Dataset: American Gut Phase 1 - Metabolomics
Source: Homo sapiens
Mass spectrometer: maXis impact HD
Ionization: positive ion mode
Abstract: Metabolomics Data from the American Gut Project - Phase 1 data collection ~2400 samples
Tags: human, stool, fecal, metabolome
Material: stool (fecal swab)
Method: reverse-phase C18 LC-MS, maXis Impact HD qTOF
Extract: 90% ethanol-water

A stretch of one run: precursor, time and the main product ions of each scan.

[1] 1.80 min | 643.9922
149.1311, 14 | 254.9750, 15 | 320.7503, 16 | 364.9823, 22 | 437.0138, 14 | 520.6801, 20 | 541.5799, 16 | 553.9294, 15 |
567.4783, 15 | 568.2325, 20 | 602.0262, 44 | 623.0273, 15 | 641.0024, 100 | 641.4904, 43

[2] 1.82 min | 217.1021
84.9626, 84 | 111.0441, 78 | 169.9507, 100 | 176.9874, 65 | 182.9856, 76 | 195.0136, 68 | 195.9976, 57 | 206.0297, 78 |
207.0488, 51

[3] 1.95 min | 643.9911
179.0024, 33 | 229.9527, 32 | 336.9644, 27 | 492.1033, 33 | 494.4743, 25 | 563.0092, 47 | 573.3889, 30 | 573.5157, 36 |
586.8254, 25 | 597.5956, 30 | 602.0220, 100 | 617.9661, 25 | 620.9328, 26 | 622.0319, 49

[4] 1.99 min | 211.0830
89.0609, 5 | 97.0419, 4 | 118.0522, 7 | 134.8813, 5 | 139.0356, 5 | 150.9086, 4 | 154.0624, 23 | 175.0995, 9 |
183.0220, 5 | 186.9642, 6 | 193.1025, 7 | 201.0575, 6 | 204.8895, 7 | 211.0839, 100

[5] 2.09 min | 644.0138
198.0384, 7 | 209.0289, 7 | 270.9973, 9 | 272.8053, 6 | 373.9669, 5 | 387.9966, 7 | 393.9708, 6 | 420.0634, 7 |
460.0333, 5 | 560.6583, 7 | 602.0322, 17 | 640.9981, 11 | 642.1688, 6 | 644.0088, 100

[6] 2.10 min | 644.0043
184.9629, 5 | 248.9832, 9 | 273.8773, 6 | 476.9756, 5 | 522.0756, 5 | 540.7455, 5 | 551.1107, 5 | 562.0144, 10 |
565.1434, 5 | 594.0980, 5 | 622.8349, 5 | 641.0107, 14 | 641.1375, 6 | 644.0090, 100

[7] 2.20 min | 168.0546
84.9597, 25 | 117.0342, 6 | 125.9647, 6 | 125.9862, 9 | 126.0409, 6 | 126.9450, 7 | 139.0535, 4 | 140.9531, 4 |
144.0021, 4 | 145.0185, 6 | 148.0551, 5 | 149.0592, 5 | 162.0071, 5 | 168.0541, 100

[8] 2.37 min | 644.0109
123.0781, 6 | 129.0622, 7 | 132.0858, 7 | 166.9564, 7 | 167.0163, 6 | 187.1445, 8 | 339.0625, 7 | 393.9050, 8 |
429.1053, 7 | 602.0259, 13 | 623.0424, 7 | 641.0048, 22 | 641.5085, 11 | 644.0092, 100

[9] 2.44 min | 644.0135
151.0417, 10 | 230.0956, 12 | 397.1433, 9 | 436.9821, 9 | 438.9931, 10 | 470.7292, 9 | 472.8487, 9 | 563.7091, 10 |
602.0233, 9 | 628.3165, 10 | 637.9871, 11 | 639.9931, 10 | 640.9996, 39 | 644.0092, 100

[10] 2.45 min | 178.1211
119.0485, 6 | 120.8527, 12 | 132.0022, 6 | 156.0472, 8 | 178.1216, 100

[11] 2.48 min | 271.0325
92.0484, 13 | 99.9333, 7 | 108.0475, 14 | 115.0752, 7 | 126.0944, 6 | 137.9666, 6 | 156.0121, 100 | 157.0252, 6 |
158.0113, 7 | 175.1102, 8 | 204.0736, 9 | 206.0849, 8 | 232.0058, 8 | 252.0692, 7

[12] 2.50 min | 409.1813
99.0793, 7 | 133.9659, 8 | 208.0625, 6 | 214.9560, 6 | 255.9869, 13 | 258.0641, 10 | 267.8910, 5 | 271.0296, 7 |
273.0335, 5 | 280.9232, 5 | 315.0618, 5 | 345.1477, 6 | 349.1805, 15 | 407.1875, 100

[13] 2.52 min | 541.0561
156.0123, 71 | 271.0324, 100 | 272.0354, 13 | 273.0263, 11

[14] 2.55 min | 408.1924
140.0721, 3 | 207.0568, 5 | 290.9780, 3 | 308.9531, 3 | 326.9944, 5 | 337.2156, 3 | 340.2321, 3 | 349.1816, 52 |
350.1813, 5 | 351.1898, 4 | 358.7511, 3 | 363.2122, 3 | 365.2293, 3 | 408.1923, 100

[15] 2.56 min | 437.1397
144.0834, 9 | 173.0893, 10 | 177.0455, 25 | 196.1423, 12 | 278.1338, 9 | 326.9889, 9 | 379.1290, 28 | 391.0753, 11 |
394.1676, 11 | 396.9639, 9 | 400.1936, 9 | 402.9858, 9 | 410.3069, 9 | 437.1395, 100

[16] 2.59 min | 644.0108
159.0804, 6 | 199.1520, 8 | 252.1279, 9 | 322.0668, 9 | 415.9642, 6 | 445.0854, 16 | 455.1240, 8 | 466.7923, 8 |
468.0254, 6 | 596.1988, 8 | 602.0250, 11 | 641.2380, 12 | 642.2521, 8 | 644.0092, 100

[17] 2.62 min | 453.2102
117.9980, 9 | 186.0956, 10 | 230.9620, 8 | 257.1065, 8 | 284.1034, 9 | 298.8550, 12 | 315.0138, 10 | 323.2268, 10 |
341.2310, 13 | 385.0714, 10 | 389.9814, 9 | 390.1714, 9 | 451.2253, 25 | 453.2048, 100

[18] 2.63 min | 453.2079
181.0577, 6 | 200.0720, 4 | 250.8941, 5 | 321.1220, 4 | 331.2153, 5 | 379.0754, 5 | 393.2109, 17 | 451.2163, 100 |
453.2131, 26

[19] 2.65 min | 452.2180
333.2902, 3 | 388.0977, 4 | 393.2085, 55 | 394.2140, 14 | 395.2095, 3 | 405.7720, 3 | 452.2169, 100

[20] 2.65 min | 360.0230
129.1000, 7 | 153.0855, 9 | 171.0923, 8 | 180.0609, 7 | 181.1429, 8 | 206.0971, 11 | 209.0768, 7 | 279.1563, 8 |
287.9529, 14 | 319.0735, 12 | 327.1309, 9 | 340.1634, 20 | 358.1265, 8 | 358.1678, 100

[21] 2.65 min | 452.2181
393.2089, 43 | 394.2144, 7 | 452.2183, 100

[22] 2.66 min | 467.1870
407.1891, 29 | 465.1964, 100 | 467.1866, 15

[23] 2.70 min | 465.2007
154.0719, 1 | 274.7378, 1 | 289.1396, 1 | 305.1306, 1 | 349.1803, 4 | 363.0247, 1 | 383.0038, 1 | 407.1900, 13 |
408.1864, 4 | 416.8731, 1 | 417.2271, 1 | 419.1946, 1 | 463.1962, 1 | 465.1943, 100

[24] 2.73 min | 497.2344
83.0487, 8 | 170.9990, 8 | 183.0165, 6 | 187.1467, 6 | 191.0961, 7 | 266.8477, 6 | 300.9745, 8 | 343.8516, 9 |
388.9886, 6 | 405.0483, 6 | 453.8060, 11 | 455.0143, 6 | 495.2413, 6 | 497.2375, 100

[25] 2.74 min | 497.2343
437.2348, 11 | 495.2412, 100 | 497.2387, 49

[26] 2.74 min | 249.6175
145.0154, 60 | 158.1483, 20 | 161.0131, 31 | 161.0665, 56 | 183.1202, 28 | 189.0452, 88 | 195.9785, 38 | 206.0981, 28 |
215.0504, 26 | 219.1367, 22 | 227.1021, 100 | 233.0763, 40

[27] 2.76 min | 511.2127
131.0004, 11 | 145.0214, 5 | 191.0921, 8 | 207.0492, 6 | 233.0714, 12 | 316.9844, 7 | 362.8793, 6 | 381.1248, 7 |
381.9938, 6 | 420.0824, 6 | 452.2170, 14 | 455.0324, 6 | 509.2251, 38 | 511.2158, 100

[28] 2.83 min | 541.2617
166.0888, 4 | 183.0321, 4 | 192.0106, 5 | 303.9411, 4 | 324.1637, 5 | 416.8375, 5 | 430.5133, 5 | 447.0566, 5 |
462.9553, 5 | 480.5492, 5 | 481.2652, 17 | 482.2741, 5 | 539.2679, 100 | 541.2621, 72

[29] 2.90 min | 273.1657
107.0522, 8 | 133.0892, 7 | 156.9845, 7 | 167.9138, 7 | 196.0441, 11 | 206.0045, 11 | 215.8825, 5 | 224.1052, 8 |
226.0886, 5 | 249.1005, 6 | 256.0596, 7 | 269.0341, 5 | 271.1482, 5 | 273.1670, 100

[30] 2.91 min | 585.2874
149.0065, 6 | 255.1439, 5 | 257.0726, 6 | 297.0742, 5 | 407.3359, 5 | 452.2203, 5 | 454.0748, 5 | 469.8053, 6 |
500.1349, 5 | 527.2736, 5 | 558.0118, 7 | 561.8866, 5 | 583.2937, 58 | 585.2925, 100

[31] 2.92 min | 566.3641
87.0427, 4 | 89.0592, 43 | 133.0855, 50 | 177.1136, 8 | 547.3331, 63 | 548.3356, 23 | 564.3600, 100 | 566.3668, 5

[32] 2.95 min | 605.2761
93.0726, 7 | 129.0481, 6 | 156.0837, 9 | 165.0545, 7 | 231.0111, 6 | 291.1204, 8 | 293.1448, 7 | 337.0937, 6 |
504.0428, 7 | 506.1766, 8 | 515.7258, 6 | 520.0659, 8 | 547.0916, 6 | 605.2788, 100

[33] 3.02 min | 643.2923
277.9866, 10 | 321.1201, 9 | 391.1215, 10 | 402.1641, 11 | 433.2416, 10 | 525.2853, 16 | 583.2904, 16 | 586.3983, 10 |
602.0187, 14 | 622.0373, 11 | 641.0037, 44 | 641.2975, 100 | 641.5092, 12 | 643.2893, 53

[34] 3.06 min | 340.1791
89.0627, 3 | 105.0762, 3 | 109.0627, 3 | 133.0856, 5 | 134.0918, 3 | 145.0624, 4 | 154.0436, 3 | 164.0713, 3 |
210.0172, 4 | 210.0439, 3 | 232.9820, 3 | 290.8787, 3 | 321.9103, 6 | 340.1779, 100

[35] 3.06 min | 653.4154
89.0599, 72 | 98.0074, 8 | 133.0854, 82 | 177.1132, 73 | 238.9193, 8 | 290.1506, 8 | 300.1195, 12 | 389.1517, 9 |
467.3065, 8 | 489.6581, 8 | 521.5638, 8 | 635.3817, 100 | 636.3766, 31 | 653.4208, 89

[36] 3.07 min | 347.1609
104.0767, 7 | 133.1022, 5 | 187.0934, 5 | 188.1452, 6 | 212.1749, 8 | 214.9298, 5 | 235.9850, 5 | 243.0591, 6 |
244.1431, 4 | 244.2694, 5 | 265.0884, 6 | 269.1353, 5 | 277.0978, 6 | 347.1660, 100

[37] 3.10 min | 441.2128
121.0646, 10 | 126.0939, 10 | 150.1341, 10 | 192.0605, 10 | 207.0762, 20 | 225.0996, 16 | 264.1299, 10 | 267.0896, 10 |
286.1164, 14 | 309.0733, 10 | 335.1461, 10 | 374.9904, 10 | 439.2363, 13 | 441.2169, 100

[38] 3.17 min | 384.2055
75.0443, 4 | 89.0596, 8 | 125.0695, 4 | 177.1143, 5 | 188.1038, 4 | 229.0796, 4 | 233.0693, 6 | 254.1421, 4 |
293.0271, 5 | 320.1877, 4 | 323.0336, 4 | 352.1557, 5 | 359.0731, 4 | 384.2049, 100

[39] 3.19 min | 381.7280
81.0678, 23 | 89.0569, 46 | 100.9987, 22 | 103.0442, 32 | 122.0651, 24 | 133.0845, 28 | 175.1023, 23 | 197.1182, 32 |
210.1152, 100 | 260.1255, 36 | 268.0672, 26 | 276.1737, 31 | 293.1541, 33 | 359.1837, 31

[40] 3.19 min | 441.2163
98.0610, 16 | 137.0661, 8 | 183.0837, 8 | 208.0800, 9 | 215.0227, 8 | 225.0922, 26 | 285.1153, 8 | 293.0901, 10 |
310.0740, 9 | 329.2331, 8 | 372.1691, 9 | 402.2258, 9 | 439.2000, 22 | 441.2132, 100

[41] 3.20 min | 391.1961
89.0642, 7 | 103.0374, 18 | 103.0778, 7 | 136.9360, 9 | 167.0354, 8 | 173.0869, 10 | 204.0774, 9 | 209.1937, 6 |
249.1098, 7 | 348.3921, 8 | 349.0027, 9 | 389.1833, 9 | 389.6753, 7 | 391.1933, 100

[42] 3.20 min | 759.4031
148.0709, 5 | 275.1077, 5 | 310.8658, 5 | 323.1857, 5 | 438.0945, 5 | 547.0331, 6 | 563.0237, 5 | 610.8862, 5 |
701.3948, 17 | 703.4031, 5 | 754.4019, 5 | 755.3113, 6 | 757.4002, 7 | 759.3980, 100

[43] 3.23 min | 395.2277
89.0585, 100 | 90.0645, 25 | 103.0368, 12 | 103.0823, 12 | 131.0671, 20 | 133.0876, 53 | 144.0766, 32 | 146.0938, 21 |
166.0907, 40 | 168.1121, 18 | 177.1140, 50 | 221.1302, 12 | 309.1870, 18 | 395.2297, 14

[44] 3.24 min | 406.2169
80.0549, 5 | 133.0870, 16 | 144.0815, 7 | 157.0758, 5 | 163.0268, 9 | 166.0832, 7 | 188.1034, 6 | 232.1203, 6 |
284.0711, 6 | 357.2498, 6 | 362.8770, 5 | 403.7103, 10 | 404.6894, 6 | 406.2173, 100

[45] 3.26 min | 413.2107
87.0439, 37 | 103.0372, 22 | 117.0922, 15 | 146.0980, 15 | 147.0336, 12 | 193.0782, 10 | 195.0936, 13 | 221.1374, 16 |
232.9302, 11 | 261.1303, 11 | 303.1427, 12 | 393.1984, 11 | 411.1478, 11 | 413.2099, 100

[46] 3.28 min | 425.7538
89.0589, 98 | 133.0847, 90 | 144.0776, 80 | 166.0930, 29 | 177.1140, 33 | 188.1021, 48 | 207.0500, 21 | 210.1191, 48 |
232.1261, 40 | 254.1407, 23 | 276.1668, 23 | 277.0968, 32 | 417.2400, 100 | 424.1892, 26

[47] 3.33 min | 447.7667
89.0592, 75 | 133.0849, 100 | 177.1135, 65 | 178.1153, 16 | 188.1057, 23 | 207.0522, 14 | 232.1300, 37 | 233.0704, 14 |
263.1444, 13 | 276.1506, 23 | 377.7438, 14 | 412.4781, 19 | 439.2519, 32 | 439.7833, 14

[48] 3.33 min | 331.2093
85.0998, 3 | 184.9888, 3 | 246.8709, 3 | 250.9635, 2 | 252.1658, 2 | 258.9821, 2 | 264.9919, 2 | 277.1678, 3 |
279.1658, 4 | 296.9904, 3 | 307.1208, 4 | 326.9053, 2 | 329.1940, 13 | 331.2095, 100

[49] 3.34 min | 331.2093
83.0819, 3 | 132.0047, 2 | 140.0135, 4 | 189.0847, 3 | 193.1209, 3 | 222.8504, 3 | 223.1209, 3 | 240.2778, 2 |
247.1435, 3 | 252.1169, 3 | 267.9077, 3 | 317.8485, 2 | 329.1943, 12 | 331.2099, 100

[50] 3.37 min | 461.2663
87.0450, 8 | 89.0593, 100 | 133.0855, 86 | 134.0875, 10 | 144.0768, 49 | 166.0887, 37 | 177.1122, 40 | 188.1028, 32 |
199.0972, 8 | 199.1268, 10 | 221.1328, 12 | 243.1505, 13 | 265.1689, 11 | 461.2682, 15

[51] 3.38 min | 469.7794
89.0588, 100 | 99.9878, 26 | 121.0583, 27 | 133.0846, 35 | 166.0922, 55 | 177.1128, 66 | 188.1018, 46 | 199.1308, 34 |
232.1274, 38 | 254.1350, 26 | 394.7134, 26 | 450.2065, 27 | 461.2684, 75 | 461.7710, 59

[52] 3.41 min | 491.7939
89.0594, 92 | 133.0856, 100 | 134.0901, 16 | 163.0333, 14 | 166.0917, 27 | 177.0919, 15 | 177.1132, 32 | 188.1013, 23 |
210.1131, 40 | 283.1776, 16 | 342.2022, 25 | 472.2863, 16 | 480.8120, 17 | 483.2782, 50

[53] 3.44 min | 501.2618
89.0586, 42 | 124.0801, 10 | 177.1188, 13 | 183.9864, 11 | 186.1367, 11 | 221.0850, 11 | 298.1721, 14 | 433.2124, 10 |
480.7745, 11 | 481.2351, 10 | 495.3042, 11 | 498.2372, 14 | 499.2899, 10 | 501.2601, 100

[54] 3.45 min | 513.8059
89.0583, 99 | 133.0854, 97 | 144.0774, 69 | 166.0860, 31 | 177.1090, 58 | 188.1035, 37 | 210.1136, 82 | 232.1327, 40 |
243.1515, 41 | 254.1388, 37 | 277.0932, 42 | 503.3171, 35 | 505.2945, 100 | 505.7906, 44

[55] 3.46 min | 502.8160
87.0440, 15 | 89.0580, 46 | 133.0857, 100 | 144.0764, 19 | 166.0894, 24 | 177.1100, 51 | 188.1004, 36 | 199.0964, 19 |
210.1115, 21 | 221.1419, 32 | 232.1301, 22 | 265.1690, 17 | 309.1952, 15 | 501.2585, 40

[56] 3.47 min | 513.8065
80.0548, 32 | 130.0630, 24 | 133.0871, 100 | 144.0775, 35 | 166.0898, 51 | 177.1124, 48 | 188.1029, 55 | 232.1343, 28 |
276.1622, 38 | 298.1708, 33 | 494.2920, 43 | 505.2921, 66 | 505.7974, 23 | 511.1764, 26

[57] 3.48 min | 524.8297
89.0582, 65 | 131.0689, 16 | 133.0861, 100 | 134.0883, 15 | 148.8742, 13 | 166.0781, 12 | 177.1121, 73 | 188.1025, 39 |
199.1253, 29 | 221.1392, 60 | 232.1281, 26 | 254.1435, 19 | 276.1592, 16 | 523.2703, 88

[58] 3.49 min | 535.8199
78.9159, 28 | 80.0564, 32 | 87.0419, 26 | 89.0606, 43 | 133.0852, 73 | 177.1082, 42 | 219.0669, 24 | 232.1295, 100 |
276.1546, 29 | 527.3088, 87 | 527.8124, 50 | 528.3054, 23 | 533.3480, 30 | 535.8159, 63

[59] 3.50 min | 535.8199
89.0611, 81 | 133.0853, 100 | 149.0213, 54 | 166.0932, 36 | 177.1160, 29 | 188.1045, 60 | 193.0497, 65 | 210.1183, 55 |
221.1420, 47 | 232.1365, 40 | 325.1368, 29 | 524.8265, 37 | 527.3120, 84 | 535.8151, 63

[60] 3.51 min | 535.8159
89.0600, 45 | 103.0401, 19 | 133.0856, 100 | 175.1043, 15 | 177.1124, 35 | 210.1137, 13 | 221.1431, 30 | 232.1318, 17 |
243.1603, 19 | 298.1656, 14 | 527.3003, 31 | 527.7968, 13 | 527.8271, 19 | 535.8096, 23

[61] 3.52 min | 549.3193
89.0599, 76 | 124.0808, 20 | 133.0857, 100 | 166.0897, 24 | 177.1118, 43 | 188.1054, 45 | 210.1176, 13 | 221.1364, 22 |
232.1306, 28 | 265.1618, 13 | 276.1562, 26 | 283.1744, 12 | 538.8297, 14 | 549.3267, 24

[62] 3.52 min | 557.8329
89.0591, 100 | 132.0854, 17 | 133.0870, 60 | 134.0883, 17 | 177.1117, 36 | 188.1017, 29 | 199.1258, 18 | 221.1421, 23 |
276.1602, 17 | 546.8425, 20 | 549.3218, 57 | 549.7983, 25 | 549.8237, 25 | 555.3718, 22

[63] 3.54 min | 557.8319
87.0436, 17 | 89.0614, 75 | 133.0873, 92 | 144.0764, 28 | 166.0904, 33 | 177.1131, 38 | 232.1325, 28 | 254.1346, 27 |
368.4492, 23 | 482.1391, 18 | 498.2232, 20 | 549.3160, 58 | 555.3512, 36 | 557.8328, 100

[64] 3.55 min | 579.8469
89.0595, 60 | 133.0849, 34 | 144.0784, 73 | 166.0858, 26 | 177.1106, 51 | 188.1074, 36 | 193.0491, 37 | 199.1305, 27 |
221.1353, 29 | 232.1301, 31 | 237.0732, 23 | 452.2508, 28 | 568.8636, 39 | 579.8519, 100

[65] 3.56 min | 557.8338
87.0474, 13 | 89.0595, 100 | 102.0666, 25 | 124.0778, 13 | 133.0854, 44 | 177.1111, 71 | 199.1260, 29 | 221.1412, 48 |
232.1261, 17 | 243.1531, 16 | 536.3113, 13 | 539.3380, 13 | 549.8246, 25 | 557.8294, 31

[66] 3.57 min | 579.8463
89.0596, 65 | 117.0893, 21 | 133.0851, 88 | 144.0781, 49 | 177.1133, 58 | 193.0491, 38 | 232.1310, 50 | 252.1738, 32 |
276.1608, 23 | 302.0271, 25 | 563.2834, 27 | 571.3320, 100 | 571.8380, 64 | 579.8445, 55

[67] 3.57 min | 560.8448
89.0591, 30 | 90.0624, 8 | 117.0918, 12 | 124.0830, 9 | 133.0854, 100 | 134.0859, 7 | 175.1000, 9 | 177.1130, 39 |
199.1221, 8 | 219.1312, 7 | 221.1380, 16 | 243.1515, 14 | 265.1654, 10 | 560.8371, 7

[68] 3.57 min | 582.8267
89.0614, 22 | 131.0698, 6 | 133.0853, 6 | 177.1158, 6 | 194.0513, 7 | 210.1142, 16 | 298.1734, 9 | 509.7433, 8 |
558.0270, 15 | 567.2897, 6 | 571.3325, 15 | 579.3231, 9 | 579.8494, 25 | 582.8255, 100

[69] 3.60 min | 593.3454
89.0598, 48 | 133.0843, 100 | 144.0777, 36 | 162.8378, 15 | 166.0904, 41 | 177.1123, 54 | 188.1057, 29 | 210.1174, 23 |
221.1415, 25 | 254.1412, 17 | 277.1591, 15 | 309.1868, 12 | 589.8203, 22 | 593.3419, 33

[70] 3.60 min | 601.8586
89.0612, 60 | 133.0853, 76 | 134.0889, 16 | 177.1102, 42 | 210.0856, 17 | 221.1396, 15 | 232.1500, 16 | 254.1407, 15 |
590.8591, 21 | 592.3751, 16 | 593.3461, 62 | 593.8441, 32 | 599.3945, 16 | 601.8619, 100

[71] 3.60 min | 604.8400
89.0583, 11 | 133.0844, 23 | 144.0793, 10 | 166.0878, 14 | 188.1046, 19 | 193.0465, 13 | 479.2456, 10 | 593.3481, 15 |
593.8626, 14 | 594.3453, 12 | 601.8246, 19 | 601.8685, 28 | 602.3592, 22 | 604.8319, 100

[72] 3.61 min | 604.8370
89.0598, 98 | 102.0678, 32 | 133.0853, 100 | 144.0710, 20 | 168.1112, 28 | 177.1123, 48 | 193.0459, 21 | 199.1232, 18 |
221.1395, 36 | 243.1511, 30 | 276.1548, 36 | 601.8579, 36 | 602.3632, 21 | 604.8295, 87

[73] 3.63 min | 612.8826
89.0606, 46 | 133.0871, 100 | 144.0741, 13 | 166.0908, 17 | 177.1115, 40 | 210.1127, 15 | 221.1390, 14 | 232.1255, 15 |
265.1651, 19 | 344.1701, 14 | 468.2474, 51 | 469.2475, 16 | 593.3348, 39 | 611.3336, 50

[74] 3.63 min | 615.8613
89.0606, 82 | 133.0859, 100 | 166.0920, 47 | 177.1128, 60 | 188.1052, 16 | 204.9751, 23 | 221.1361, 23 | 232.1305, 50 |
243.1512, 16 | 245.9381, 19 | 289.9432, 21 | 295.6874, 16 | 612.3365, 19 | 613.3516, 15

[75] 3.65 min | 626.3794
89.0592, 6 | 133.0858, 14 | 177.1131, 7 | 221.1403, 4 | 541.0134, 5 | 622.0355, 7 | 623.0319, 100 | 623.8602, 4 |
624.0323, 27

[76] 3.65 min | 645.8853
133.0863, 40 | 177.1183, 26 | 188.1020, 18 | 239.1368, 14 | 276.1588, 20 | 587.2457, 17 | 634.8876, 18 | 637.3680, 48 |
637.8768, 20 | 638.3857, 16 | 643.4052, 48 | 643.9136, 17 | 644.0103, 26 | 645.8834, 100

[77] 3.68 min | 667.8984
89.0578, 43 | 133.0856, 100 | 146.0937, 49 | 161.0675, 31 | 166.0921, 31 | 175.0801, 28 | 177.1117, 52 | 193.0465, 52 |
237.0744, 52 | 348.8769, 28 | 659.3872, 84 | 659.8849, 40 | 665.4185, 31 | 667.9011, 93

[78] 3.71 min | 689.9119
89.0591, 25 | 122.0645, 17 | 133.0883, 20 | 166.0846, 21 | 177.1131, 27 | 188.0771, 21 | 221.1415, 24 | 298.1711, 23 |
427.7749, 18 | 678.9362, 27 | 679.9218, 31 | 681.9026, 30 | 687.4377, 22 | 689.9153, 100

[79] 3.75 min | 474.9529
89.0591, 67 | 90.0625, 19 | 124.0799, 35 | 130.0464, 13 | 133.0849, 100 | 144.0789, 30 | 146.1006, 16 | 155.0972, 29 |
177.1103, 36 | 185.1344, 13 | 221.1392, 29 | 243.1491, 16 | 380.1880, 14 | 452.5538, 12

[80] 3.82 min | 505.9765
89.0599, 99 | 90.0668, 16 | 102.0675, 39 | 122.0638, 12 | 124.0796, 35 | 131.0695, 15 | 133.0851, 100 | 135.0893, 13 |
146.0940, 33 | 155.0997, 59 | 177.1125, 72 | 199.1244, 52 | 221.1392, 51 | 243.1508, 22

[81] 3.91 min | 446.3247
121.0996, 12 | 133.0864, 9 | 144.0773, 13 | 149.0258, 11 | 163.1082, 8 | 189.0476, 9 | 205.0186, 9 | 255.2311, 8 |
366.9004, 9 | 398.8650, 9 | 428.3155, 100 | 429.3180, 69 | 430.3297, 47 | 446.3300, 56

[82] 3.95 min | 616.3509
182.9696, 51 | 227.9272, 68 | 229.9220, 54 | 243.9419, 96 | 245.9382, 100 | 269.9341, 68 | 285.9546, 61 | 289.9457, 77 |
331.9515, 96 | 415.9747, 71 | 455.9904, 66 | 477.9972, 61 | 540.0018, 62 | 616.3442, 52

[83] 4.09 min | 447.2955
128.0712, 4 | 161.1301, 6 | 218.0938, 4 | 428.3164, 95 | 429.3203, 47 | 430.3259, 4 | 447.2915, 100

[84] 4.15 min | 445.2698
128.0707, 13 | 133.1004, 5 | 135.0448, 7 | 149.0972, 8 | 166.0925, 6 | 187.0022, 5 | 263.9428, 6 | 271.2012, 8 |
410.3012, 5 | 428.3170, 100 | 429.3193, 20 | 430.3211, 16 | 430.3761, 7 | 443.3105, 7

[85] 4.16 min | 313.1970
143.0721, 6 | 159.1175, 6 | 176.8854, 8 | 188.0322, 8 | 202.1698, 6 | 229.8956, 9 | 257.0965, 10 | 262.1651, 7 |
268.0981, 8 | 306.9785, 11 | 309.1300, 7 | 311.1507, 11 | 311.2099, 6 | 313.1987, 100

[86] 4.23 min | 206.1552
85.0620, 4 | 105.0705, 12 | 106.0744, 4 | 122.0982, 42 | 123.1117, 4 | 149.1358, 2 | 177.0653, 4 | 189.1567, 4 |
194.0916, 4 | 201.8521, 2 | 206.1559, 100

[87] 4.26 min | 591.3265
136.0753, 15 | 271.1510, 13 | 299.1425, 57 | 301.1518, 11 | 331.8666, 10 | 333.1853, 31 | 346.1918, 15 | 406.2084, 19 |
464.2123, 40 | 465.2374, 27 | 466.2321, 97 | 467.2230, 22 | 589.3102, 22 | 591.3206, 100

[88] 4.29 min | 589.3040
177.0868, 16 | 197.1075, 23 | 199.0939, 15 | 299.1387, 88 | 346.1950, 46 | 421.1957, 17 | 440.4748, 14 | 464.2242, 41 |
465.2259, 60 | 466.2322, 100 | 467.2300, 30 | 513.0297, 14 | 584.1497, 15 | 589.3074, 75

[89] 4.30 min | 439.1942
107.0850, 11 | 113.0986, 9 | 181.0674, 9 | 222.0815, 10 | 245.1830, 9 | 266.1260, 10 | 280.9918, 9 | 299.1630, 9 |
317.1343, 9 | 325.1442, 10 | 379.1748, 11 | 380.1800, 10 | 437.6659, 10 | 439.1880, 100

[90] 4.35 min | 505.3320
99.9908, 6 | 108.0901, 8 | 119.0849, 7 | 149.1392, 7 | 180.1411, 6 | 194.1148, 7 | 237.0375, 7 | 347.0582, 6 |
388.1641, 6 | 408.9560, 7 | 459.9444, 7 | 482.1877, 6 | 487.3168, 6 | 505.3328, 100

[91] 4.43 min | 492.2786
89.0582, 9 | 199.1501, 10 | 200.1235, 9 | 237.1242, 12 | 249.1291, 9 | 282.1823, 10 | 309.2578, 21 | 385.2195, 17 |
397.2724, 11 | 439.1170, 9 | 471.3566, 11 | 474.2548, 11 | 474.9769, 9 | 492.2740, 100
